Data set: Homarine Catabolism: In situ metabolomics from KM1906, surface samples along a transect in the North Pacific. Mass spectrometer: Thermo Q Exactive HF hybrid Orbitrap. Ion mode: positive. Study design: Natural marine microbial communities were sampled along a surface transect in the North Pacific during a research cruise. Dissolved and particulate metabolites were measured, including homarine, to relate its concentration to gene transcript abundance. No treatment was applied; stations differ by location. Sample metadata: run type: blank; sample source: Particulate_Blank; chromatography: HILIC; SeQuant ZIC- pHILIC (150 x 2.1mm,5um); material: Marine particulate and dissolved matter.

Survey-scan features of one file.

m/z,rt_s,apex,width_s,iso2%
339.264,816,4.6e4,58,-
227.274,817,4.5e4,31,-
314.147,817,3.3e4,19,-
199.180,818,4.2e4,64,-
102.536,818,4.1e4,14,-
416.979,818,3.9e4,108,-
211.097,818,3.4e4,9,-
142.007,818,3.3e4,33,-
368.958,818,3.1e4,15,-
101.028,819,3.4e4,20,-
99.988,819,3.4e4,53,-
201.018,819,3.2e4,10,-
243.016,820,3.5e4,34,-
247.961,820,3.3e4,13,-
212.165,820,3.1e4,12,-
239.985,821,7.9e4,67,-
343.154,821,5.7e4,17,-
312.041,821,5.1e4,38,-
142.048,821,3.7e4,21,-
229.950,821,3.3e4,4,-
144.138,821,3.1e4,10,-
142.002,822,1.1e5,121,-
157.074,822,3.2e4,14,-
253.952,822,2.8e4,6,-
227.024,822,2.8e4,12,-
168.044,823,1.3e5,152,-
143.055,823,8.2e4,15,-
74.061,823,7.5e4,93,-
60.058,823,6.6e4,23,-
216.095,823,5.9e4,34,-
167.047,824,1.1e5,152,-
95.024,824,9.2e4,119,-
543.942,824,3.5e4,20,-
228.019,824,3.2e4,8,-
122.687,824,3.2e4,28,-
184.075,824,2.8e4,7,-
145.934,824,4.4e4,71,-
223.021,824,3.0e4,21,-
141.091,824,2.9e4,13,-
134.999,825,3.8e4,13,-
126.035,825,3.8e4,141,-
61.049,825,3.6e4,72,-
171.138,825,3.5e4,38,-
83.018,826,5.0e4,11,-
67.042,826,3.8e4,66,-
199.054,826,3.1e4,11,-
140.021,829,1.4e5,11,-
140.997,829,8.5e4,94,-
198.185,829,3.2e4,7,-
97.065,829,2.8e4,10,-
269.035,830,1.4e5,110,-
282.970,830,7.6e4,5,-
383.400,830,3.5e4,4,-
468.905,831,4.2e4,5,-
226.976,831,4.0e4,4,-
95.050,832,1.7e5,49,-
369.051,832,9.8e4,24,-
243.978,832,6.9e4,10,-
286.967,832,4.6e4,8,-
77.039,832,4.4e4,21,-
101.028,832,4.3e4,12,-
166.050,832,4.0e4,5,-
290.269,832,3.6e4,26,-
201.963,832,3.5e4,6,-
299.981,833,1.7e5,6,-
322.946,833,9.2e4,18,-
304.978,833,9.0e4,9,-
244.975,833,8.3e4,20,-
327.994,833,8.1e4,7,-
286.001,833,6.3e4,13,-
302.014,833,4.6e4,6,-
240.957,833,3.3e4,4,-
261.989,833,3.1e4,4,-
234.134,833,3.1e4,6,-
98.097,833,3.0e4,7,-
260.952,833,3.0e4,6,-
285.005,833,8.8e4,7,-
281.920,833,6.5e4,14,-
365.958,833,5.0e4,8,-
299.930,833,4.2e4,8,-
386.931,834,1.3e5,16,-
424.264,834,6.4e4,7,-
219.047,834,6.2e4,23,-
585.876,834,5.8e4,6,-
106.087,834,5.7e4,13,-
416.080,834,5.2e4,8,-
364.962,834,4.8e4,9,-
338.912,834,4.6e4,8,-
355.887,834,4.2e4,9,-
99.067,834,3.5e4,32,-
208.127,834,3.3e4,18,-
396.914,835,1.7e5,44,-
356.922,835,4.6e4,6,-
343.296,835,4.2e4,71,-
381.971,836,5.3e4,7,-
271.274,836,3.9e4,53,-
181.979,836,3.8e4,5,-
342.942,836,3.7e4,8,-
157.134,836,3.5e4,13,-
228.232,837,4.3e4,16,-
205.993,838,4.8e4,11,-
161.096,838,4.6e4,17,-
98.985,838,4.2e4,9,-
213.969,838,3.7e4,9,-
279.961,839,7.8e4,30,-
438.912,839,4.9e4,8,-
162.972,839,4.7e4,9,-
220.133,840,5.4e4,18,-
180.982,840,4.6e4,9,-
160.023,840,4.5e4,25,-
293.945,840,4.0e4,9,-
90.526,841,1.8e5,13,-
655.832,841,7.2e4,34,-
216.096,841,5.6e4,10,-
199.169,841,5.3e4,26,-
263.994,841,4.2e4,10,-
466.908,841,4.1e4,5,-
710.471,841,8.6e4,9,-
514.876,841,7.8e4,27,-
485.896,841,7.4e4,30,-
602.888,841,5.2e4,6,-
89.071,841,3.8e4,6,-
269.926,842,1.6e5,34,-
651.001,842,1.4e5,16,-
158.154,842,1.0e5,23,-
91.543,842,9.3e4,39,-
482.903,842,8.9e4,22,-
700.905,842,5.7e4,8,-
320.989,842,5.1e4,11,-
81.521,842,4.7e4,16,-
321.984,842,4.6e4,10,-
471.883,842,4.2e4,12,-
699.808,843,1.9e5,20,-
711.991,843,1.7e5,15,-
816.949,843,1.6e5,17,-
702.954,843,1.5e5,14,-
597.958,843,1.3e5,29,-
570.834,843,1.1e5,29,-
409.931,843,9.9e4,24,-
94.544,843,8.7e4,34,-
610.863,843,8.5e4,32,-
553.869,843,8.2e4,11,-
565.890,843,7.7e4,16,-
701.805,843,7.6e4,29,-
463.925,843,6.7e4,37,-
466.874,843,6.2e4,11,-
505.904,843,6.1e4,6,-
181.979,843,4.9e4,7,-
470.865,843,4.8e4,6,-
294.991,844,1.2e5,21,-
587.860,844,9.2e4,19,-
235.938,844,8.1e4,29,-
814.802,844,7.4e4,12,-
206.991,844,6.0e4,14,-
130.159,845,1.5e5,13,-
374.932,845,1.4e5,14,-
611.860,845,1.4e5,13,-
99.532,845,1.4e5,12,-
512.843,845,1.1e5,22,-
423.899,845,1.0e5,20,-
178.997,845,1.0e5,36,-
528.856,845,8.4e4,17,-
347.985,845,7.8e4,7,-
253.949,845,7.3e4,35,-
816.853,845,7.2e4,7,-
336.001,845,7.0e4,20,-
482.950,845,6.9e4,18,-
251.985,845,5.9e4,26,-
232.998,845,5.9e4,23,-
767.967,845,5.9e4,10,-
579.871,846,1.9e5,20,-
690.971,846,1.9e5,17,-
551.873,846,1.7e5,25,-
134.025,846,1.6e5,27,-
765.994,846,1.5e5,10,-
817.948,846,1.5e5,17,-
498.863,846,1.4e5,24,-
354.925,846,1.4e5,11,-
251.916,846,1.4e5,22,-
709.495,846,1.4e5,7,-
197.992,846,1.2e5,21,-
626.889,846,1.1e5,26,-
645.458,846,9.4e4,21,-
826.985,846,9.2e4,17,-
800.822,846,8.9e4,10,-
715.885,846,8.6e4,14,-
296.935,846,6.3e4,30,-
93.041,846,4.6e4,5,-
250.026,847,1.9e5,22,-
462.979,847,1.8e5,14,-
585.862,847,1.7e5,28,-
270.975,847,1.7e5,31,-
295.988,847,1.5e5,24,-
95.546,847,1.1e5,15,-
644.459,847,1.1e5,20,-
83.038,847,1.0e5,18,-
593.503,847,9.7e4,17,-
651.999,847,9.1e4,15,-
280.958,847,9.1e4,34,-
581.866,847,8.3e4,24,-
